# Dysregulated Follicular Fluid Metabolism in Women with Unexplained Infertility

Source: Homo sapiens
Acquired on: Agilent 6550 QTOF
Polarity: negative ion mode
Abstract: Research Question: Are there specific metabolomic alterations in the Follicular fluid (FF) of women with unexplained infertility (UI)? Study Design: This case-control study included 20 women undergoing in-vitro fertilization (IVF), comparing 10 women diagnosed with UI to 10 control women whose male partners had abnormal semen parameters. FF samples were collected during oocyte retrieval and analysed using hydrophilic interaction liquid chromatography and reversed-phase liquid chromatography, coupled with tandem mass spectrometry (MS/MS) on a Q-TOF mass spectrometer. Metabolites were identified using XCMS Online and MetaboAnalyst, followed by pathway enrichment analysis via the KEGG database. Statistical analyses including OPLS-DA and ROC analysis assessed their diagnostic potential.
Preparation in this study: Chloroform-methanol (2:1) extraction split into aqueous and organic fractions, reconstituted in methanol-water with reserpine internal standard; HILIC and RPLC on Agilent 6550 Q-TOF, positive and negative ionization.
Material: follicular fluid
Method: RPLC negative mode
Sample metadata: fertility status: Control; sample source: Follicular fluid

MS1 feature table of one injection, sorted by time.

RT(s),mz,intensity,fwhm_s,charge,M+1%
505,593.0014,3.1e3,132,-,-
505,518.9906,3.1e3,77,-,-
505,460.9905,3.1e3,156,-,-
505,627.0060,3.1e3,102,-,-
505,408.9842,3.0e3,70,-,-
505,343.2204,2.9e3,54,-,-
505,636.2448,2.9e3,13,-,-
505,638.2454,2.7e3,19,-,-
505,350.9899,2.2e3,45,-,-
505,130.9879,2.1e3,141,-,-
505,236.9861,2.1e3,75,-,-
505,511.2586,2.0e3,23,-,-
505,945.5755,2.0e3,19,-,-
505,497.2945,1.9e3,23,-,-
505,662.3182,1.9e3,26,-,-
505,226.9897,1.7e3,33,-,-
505,222.9910,1.6e3,83,-,-
505,210.9911,1.4e3,116,-,-
508,325.2116,4.9e3,33,-,-
508,554.9954,4.7e3,84,-,-
508,784.4655,4.7e3,17,1,41
508,465.2660,4.4e3,52,-,-
508,601.0026,4.1e3,110,-,-
508,530.9943,4.1e3,172,-,-
508,560.9984,3.9e3,202,-,-
508,598.9994,3.8e3,110,-,-
508,448.9891,3.7e3,148,-,-
508,512.9926,3.7e3,66,-,-
508,579.0005,3.6e3,139,-,-
508,613.0014,3.6e3,188,-,-
508,550.9960,3.5e3,79,-,-
508,602.9993,3.5e3,142,-,-
508,609.0032,3.5e3,185,-,-
508,629.0046,3.4e3,131,-,-
508,542.9929,3.4e3,130,-,-
508,617.0006,3.3e3,132,-,-
508,633.0050,3.3e3,117,-,-
508,625.0042,3.2e3,128,-,-
508,552.9942,3.1e3,79,-,-
508,257.2059,3.0e3,30,-,-
508,667.0050,2.8e3,108,-,-
508,427.2764,2.4e3,21,-,-
508,950.6240,2.3e3,14,-,-
508,510.2277,2.2e3,27,-,-
508,487.3064,2.2e3,14,-,-
508,232.9798,1.9e3,194,-,-
508,686.3182,1.8e3,14,-,-
508,258.9867,1.7e3,25,-,-
508,405.2555,1.6e3,22,-,-
508,256.9832,1.5e3,36,-,-
512,532.9951,4.3e3,115,-,-
512,816.4708,4.3e3,24,1,55
512,466.9898,3.8e3,174,-,-
512,597.0011,3.7e3,121,-,-
512,542.9975,3.3e3,29,-,-
512,631.0029,3.3e3,120,-,-
512,611.0044,3.2e3,113,-,-
512,607.0018,3.1e3,196,-,-
512,591.0012,3.1e3,203,-,-
512,639.0040,3.0e3,134,-,-
512,635.0003,2.9e3,99,-,-
512,677.0081,2.9e3,172,-,-
512,655.0022,2.8e3,172,-,-
512,665.0084,2.7e3,123,-,-
512,653.0040,2.7e3,124,-,-
512,890.5053,2.1e3,51,-,-
512,656.3048,2.0e3,21,-,-
512,332.9899,1.9e3,40,-,-
515,760.4662,5.0e3,25,1,37
515,580.9973,4.0e3,202,-,-
515,572.9979,3.8e3,159,-,-
515,647.0058,3.5e3,116,-,-
515,492.3000,3.4e3,44,-,-
515,645.0055,3.4e3,112,-,-
515,584.9982,3.3e3,150,-,-
515,395.2506,3.3e3,28,-,-
515,588.9990,3.3e3,199,-,-
515,623.0005,3.2e3,177,-,-
515,621.0025,3.2e3,140,-,-
515,661.0070,3.1e3,123,-,-
515,649.0033,2.8e3,81,-,-
515,790.5458,2.7e3,25,-,-
515,926.6298,2.7e3,18,-,-
515,675.0084,2.6e3,91,-,-
515,673.0080,2.6e3,108,-,-
515,569.2640,2.4e3,43,-,-
515,394.9887,2.3e3,18,-,-
515,300.2546,2.2e3,24,-,-
515,840.4705,1.7e3,14,-,-
515,924.6141,1.4e3,17,-,-
515,262.9913,1.4e3,25,-,-
519,619.0027,4.1e3,101,-,-
519,615.0027,3.6e3,117,-,-
519,657.0036,2.9e3,100,-,-
519,671.0079,2.4e3,80,-,-
519,493.3053,2.2e3,40,-,-
519,830.4850,1.6e3,22,-,-
519,892.5248,1.6e3,14,-,-
519,747.0129,1.4e3,18,-,-
523,319.2201,4.1e3,52,-,-
